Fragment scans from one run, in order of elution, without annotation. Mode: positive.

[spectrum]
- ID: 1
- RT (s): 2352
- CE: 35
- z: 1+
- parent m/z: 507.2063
#mz, int
308.766, 5
327.011, 6
345.017, 9
346.166, 2
362.907, 2
435.241, 2
452.398, 3
453.326, 5
471.163, 14
489.056, 100

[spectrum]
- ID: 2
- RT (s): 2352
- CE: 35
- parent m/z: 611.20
#mz, int
287.311, 20
298.120, 9
303.213, 12
318.393, 11
379.163, 12
412.875, 13
420.280, 10
431.135, 17
438.872, 12
446.318, 15
447.108, 12
449.075, 58
451.460, 14
465.088, 42
489.189, 14
493.476, 17
528.396, 12
539.573, 10
556.523, 12
557.313, 12
567.481, 20
574.981, 15
580.576, 10
584.224, 19
586.940, 15
592.554, 46
593.424, 100
596.560, 12

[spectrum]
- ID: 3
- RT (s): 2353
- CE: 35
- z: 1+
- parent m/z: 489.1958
#mz, int
175.224, 3
185.054, 11
200.883, 2
202.899, 9
229.962, 3
280.845, 3
293.135, 17
309.166, 5
310.179, 3
311.177, 57
329.090, 48
345.207, 4
347.139, 28
367.126, 3
371.144, 3
374.409, 2
407.296, 6
412.962, 2
419.356, 6
423.298, 2
427.105, 4
437.133, 14
443.150, 7
446.454, 2
455.283, 43
473.145, 100
478.732, 3
482.167, 6

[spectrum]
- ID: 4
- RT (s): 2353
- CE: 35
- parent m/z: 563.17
#mz, int
169.877, 8
198.060, 14
229.031, 22
330.291, 9
337.194, 13
358.727, 10
370.225, 9
383.249, 14
384.679, 9
400.331, 9
401.199, 55
404.962, 8
408.334, 7
409.169, 7
431.381, 8
437.398, 16
443.283, 13
447.383, 12
473.161, 17
479.236, 10
502.752, 54
509.483, 21
510.225, 6
519.473, 19
526.269, 36
527.526, 4
544.235, 100
545.324, 85

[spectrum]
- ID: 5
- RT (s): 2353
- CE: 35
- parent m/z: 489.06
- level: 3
#mz, int
145.074, 3
183.114, 13
244.822, 3
249.103, 4
273.144, 4
291.114, 14
308.055, 6
309.149, 100
327.204, 54
332.461, 2
344.634, 27
371.412, 5
378.686, 5
394.964, 5
399.352, 4
417.174, 2
429.394, 3
435.207, 13
452.442, 3
453.272, 21
470.523, 13
471.385, 22

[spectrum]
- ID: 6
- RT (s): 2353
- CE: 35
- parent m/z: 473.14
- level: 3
#mz, int
181.037, 11
185.117, 29
196.167, 14
223.059, 7
234.496, 15
237.946, 44
253.264, 54
254.052, 6
263.824, 12
278.284, 11
283.046, 7
293.136, 14
294.010, 5
311.149, 28
329.188, 17
345.134, 11
348.273, 10
354.306, 29
354.964, 5
391.287, 11
395.440, 7
419.388, 10
426.315, 6
427.290, 25
432.741, 15
437.266, 49
455.137, 100
457.212, 30

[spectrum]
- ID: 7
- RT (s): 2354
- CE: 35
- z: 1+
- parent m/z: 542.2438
#mz, int
313.924, 6
363.088, 4
365.444, 5
371.204, 2
384.287, 3
399.344, 16
409.339, 4
427.303, 39
429.094, 2
442.284, 2
452.387, 3
453.066, 13
471.164, 5
489.055, 100
506.729, 94
507.333, 30
524.439, 18
525.372, 3
527.110, 4
529.814, 5

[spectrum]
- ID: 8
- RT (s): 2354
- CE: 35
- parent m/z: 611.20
#mz, int
217.168, 10
303.143, 9
307.156, 8
327.320, 10
349.212, 9
359.237, 8
384.268, 11
413.238, 41
447.112, 25
449.098, 100
450.293, 12
464.960, 47
472.784, 7
478.403, 8
485.304, 11
491.078, 22
500.888, 11
501.793, 9
512.497, 10
520.315, 17
539.149, 7
550.620, 7
566.059, 7
575.370, 17
577.977, 8
581.736, 11
592.593, 100
593.387, 20

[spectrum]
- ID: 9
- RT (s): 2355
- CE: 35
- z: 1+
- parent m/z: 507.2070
#mz, int
179.225, 6
214.201, 7
311.286, 35
312.962, 12
324.269, 3
329.312, 28
341.217, 4
346.085, 12
347.131, 44
349.294, 41
365.375, 6
405.133, 4
412.386, 6
419.278, 12
425.361, 25
437.282, 9
438.746, 7
455.191, 4
472.276, 4
473.527, 71
489.154, 6
490.653, 15
491.256, 100
492.459, 7
499.787, 4

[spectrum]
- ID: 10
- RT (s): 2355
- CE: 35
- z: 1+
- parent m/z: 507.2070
#mz, int
199.052, 5
247.095, 3
282.934, 3
292.946, 3
308.971, 6
310.166, 11
311.163, 2
323.110, 3
327.175, 3
327.998, 6
345.936, 13
347.368, 5
368.116, 3
386.305, 6
387.940, 2
396.189, 3
424.278, 13
429.205, 3
440.278, 3
445.359, 4
454.318, 6
472.326, 5
476.126, 3
488.341, 7
489.418, 18
490.175, 100
491.280, 3
495.913, 4

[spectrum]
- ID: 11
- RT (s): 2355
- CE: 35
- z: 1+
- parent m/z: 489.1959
#mz, int
182.978, 8
184.041, 8
201.018, 5
263.137, 9
290.968, 7
292.237, 29
309.109, 19
310.222, 33
327.194, 50
328.123, 52
345.216, 17
346.143, 32
364.240, 9
374.279, 6
388.335, 7
400.062, 12
417.970, 5
424.050, 11
430.352, 6
436.245, 28
453.181, 9
454.274, 56
455.225, 6
471.381, 19
472.333, 100
473.431, 7
480.949, 8
481.673, 8

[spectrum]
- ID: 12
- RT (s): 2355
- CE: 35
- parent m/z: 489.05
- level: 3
#mz, int
271.748, 9
327.149, 100
345.271, 10
453.275, 10

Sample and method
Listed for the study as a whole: food metagenome, blank sample
Mass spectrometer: LTQ-FT (Thermo Fisher Scientific)
Sample: food: Honey; organism: food metagenome
Project: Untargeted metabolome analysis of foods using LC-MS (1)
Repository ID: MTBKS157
